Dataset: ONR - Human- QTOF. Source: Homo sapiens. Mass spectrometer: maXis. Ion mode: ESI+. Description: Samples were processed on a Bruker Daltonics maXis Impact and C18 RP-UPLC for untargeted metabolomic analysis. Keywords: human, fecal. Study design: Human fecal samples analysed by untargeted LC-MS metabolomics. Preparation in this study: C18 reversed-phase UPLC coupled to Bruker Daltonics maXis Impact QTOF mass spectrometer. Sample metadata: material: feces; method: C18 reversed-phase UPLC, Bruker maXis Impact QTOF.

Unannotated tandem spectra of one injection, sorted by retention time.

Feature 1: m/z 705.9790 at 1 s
602.0281 = 11, 603.0382 = 4, 644.0112 = 100, 645.0090 = 11, 705.9824 = 34

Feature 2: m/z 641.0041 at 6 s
602.0296 = 100

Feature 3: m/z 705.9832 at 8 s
582.0150 = 10, 602.0256 = 28, 644.0110 = 100, 645.0160 = 16, 685.9786 = 6, 705.9788 = 43

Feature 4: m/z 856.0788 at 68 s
233.0793 = 4, 235.0576 = 100, 236.0619 = 12, 644.0110 = 29, 645.0121 = 3

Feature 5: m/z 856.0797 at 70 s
233.0780 = 3, 235.0576 = 100, 236.0617 = 14, 644.0112 = 29, 645.0178 = 4

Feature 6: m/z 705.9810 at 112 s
226.9552 = 6, 602.0182 = 20, 622.0200 = 5, 644.0114 = 100, 645.0101 = 8, 685.9725 = 8, 705.9811 = 40

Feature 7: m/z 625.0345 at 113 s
393.9711 = 2, 475.9937 = 2, 477.9885 = 4, 540.0068 = 11, 558.0153 = 3, 622.0288 = 100, 623.0314 = 17

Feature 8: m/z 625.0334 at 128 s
393.9712 = 2, 455.9893 = 2, 475.9938 = 3, 477.9900 = 5, 540.0063 = 11, 558.0170 = 3, 622.0289 = 100, 623.0316 = 18

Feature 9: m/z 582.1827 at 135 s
123.0420 = 6, 124.0466 = 5, 151.0396 = 24, 285.0738 = 6, 303.0863 = 100, 304.0910 = 30, 558.0162 = 13

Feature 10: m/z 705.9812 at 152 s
226.9593 = 5, 582.0176 = 4, 602.0190 = 11, 644.0114 = 100, 645.0145 = 6, 685.9730 = 8, 705.9799 = 21

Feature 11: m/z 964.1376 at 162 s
343.1150 = 22, 344.1247 = 4, 644.0104 = 100, 644.9553 = 3, 645.0128 = 15

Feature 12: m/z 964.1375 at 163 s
343.1152 = 28, 344.1181 = 6, 644.0105 = 100, 645.0164 = 13

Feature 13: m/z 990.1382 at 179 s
226.9490 = 3, 369.1171 = 100, 370.1177 = 18, 371.1217 = 4, 387.1270 = 3, 644.0099 = 18, 645.0140 = 4

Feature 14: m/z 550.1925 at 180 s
123.0436 = 3, 139.0377 = 2, 151.0387 = 18, 165.0547 = 2, 181.0500 = 3, 285.0762 = 3, 303.0865 = 100, 304.0904 = 18, 305.0905 = 2

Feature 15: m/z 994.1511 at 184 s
369.1914 = 5, 373.1259 = 100, 374.1306 = 16, 644.0129 = 21

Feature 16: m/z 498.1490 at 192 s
133.0501 = 6, 153.0540 = 27, 154.0604 = 6, 170.0585 = 5, 185.0807 = 100, 186.0831 = 8, 194.0566 = 6, 197.0806 = 8, 209.0805 = 10, 227.0910 = 7, 317.0825 = 17, 411.1260 = 7, 471.1145 = 7, 486.1378 = 5

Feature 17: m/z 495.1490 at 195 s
142.9396 = 2, 183.0727 = 2, 185.0801 = 2, 195.0615 = 1, 287.1432 = 1, 301.0719 = 3, 323.0589 = 2, 375.1996 = 14, 376.1991 = 1, 415.1928 = 3, 495.1489 = 100

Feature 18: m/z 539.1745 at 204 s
151.0383 = 2, 219.0190 = 1, 283.1182 = 1, 283.1526 = 1, 309.1325 = 1, 315.0719 = 1, 419.2280 = 11, 420.2244 = 3, 435.2208 = 1, 437.2310 = 1, 439.2422 = 1, 459.2175 = 1, 537.1526 = 1, 539.1737 = 100

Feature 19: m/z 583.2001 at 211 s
237.0737 = 1, 249.1099 = 2, 299.0869 = 1, 323.1438 = 1, 463.2532 = 11, 464.2503 = 1, 481.2623 = 2, 482.2630 = 1, 483.2740 = 2, 484.2855 = 1, 558.0157 = 2, 580.1785 = 9, 581.1647 = 2, 583.2006 = 100

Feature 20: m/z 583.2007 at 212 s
181.0476 = 3, 239.0894 = 1, 283.1514 = 2, 463.2503 = 12, 464.2540 = 2, 465.2552 = 1, 469.1967 = 1, 481.2587 = 1, 483.2644 = 2, 484.2714 = 1, 558.0107 = 2, 580.1721 = 8, 581.1752 = 1, 583.2009 = 100

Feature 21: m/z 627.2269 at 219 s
281.0682 = 2, 457.9918 = 2, 477.9922 = 3, 479.9896 = 2, 507.2788 = 10, 508.2861 = 3, 526.2891 = 2, 542.0133 = 6, 560.0236 = 2, 622.0290 = 2, 623.0267 = 4, 624.0342 = 64, 625.0392 = 14, 627.2274 = 100

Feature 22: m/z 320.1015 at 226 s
98.9751 = 10, 110.9824 = 6, 124.0755 = 30, 136.0751 = 43, 137.0608 = 7, 150.0588 = 6, 164.0712 = 100, 167.0664 = 6, 181.0501 = 10, 182.0793 = 7, 249.1102 = 5

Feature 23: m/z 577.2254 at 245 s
137.0590 = 3, 151.0370 = 4, 169.0493 = 2, 183.0629 = 3, 231.1005 = 2, 243.0783 = 2, 296.0837 = 2, 307.1530 = 2, 337.0990 = 2, 401.1593 = 3, 427.1767 = 3, 562.2096 = 2, 575.2132 = 15, 577.2259 = 100

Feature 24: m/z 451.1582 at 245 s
137.0594 = 8, 267.1047 = 6, 285.1129 = 7, 289.0969 = 5, 303.1617 = 7, 372.2265 = 7, 433.1793 = 5, 449.2128 = 16, 451.1567 = 100

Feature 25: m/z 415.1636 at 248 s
153.0217 = 4, 171.0331 = 4, 173.0617 = 3, 189.0449 = 3, 209.0490 = 22, 217.0869 = 3, 227.0587 = 72, 228.0623 = 9, 245.0695 = 100, 246.0737 = 12, 263.0803 = 58, 264.0830 = 8, 281.0904 = 3, 415.1672 = 4

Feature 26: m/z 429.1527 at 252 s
107.0499 = 3, 168.1030 = 3, 217.0476 = 7, 218.0489 = 5, 219.0598 = 3, 232.0706 = 100, 233.0757 = 19, 234.0848 = 14, 268.0929 = 3, 380.1112 = 2, 426.2176 = 3, 427.1988 = 2, 427.2614 = 8, 429.1538 = 26

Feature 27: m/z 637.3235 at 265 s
271.1436 = 2, 343.1656 = 38, 344.1733 = 100, 345.1766 = 20, 468.2470 = 2, 469.2573 = 18, 470.2605 = 7, 512.2391 = 12, 513.2427 = 4, 637.3231 = 42

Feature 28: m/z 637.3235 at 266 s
271.1427 = 3, 343.1656 = 40, 344.1733 = 100, 345.1761 = 21, 346.1838 = 2, 469.2577 = 17, 470.2622 = 5, 512.2366 = 11, 513.2422 = 5, 637.3232 = 32

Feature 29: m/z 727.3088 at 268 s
151.0401 = 15, 153.0544 = 2, 180.1016 = 6, 181.0495 = 3, 293.1861 = 9, 303.0867 = 100, 304.0912 = 21, 305.0915 = 5, 316.1174 = 4, 435.1182 = 3, 468.1667 = 9, 469.1787 = 3, 600.2060 = 5, 725.2685 = 2

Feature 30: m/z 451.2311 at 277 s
267.1215 = 9, 273.2218 = 9, 274.2207 = 10, 309.1328 = 11, 335.1456 = 9, 430.3369 = 45, 431.3322 = 33, 433.2228 = 9, 433.2527 = 10, 435.2715 = 8, 448.3449 = 17, 449.2155 = 48, 449.2529 = 53, 451.2332 = 100
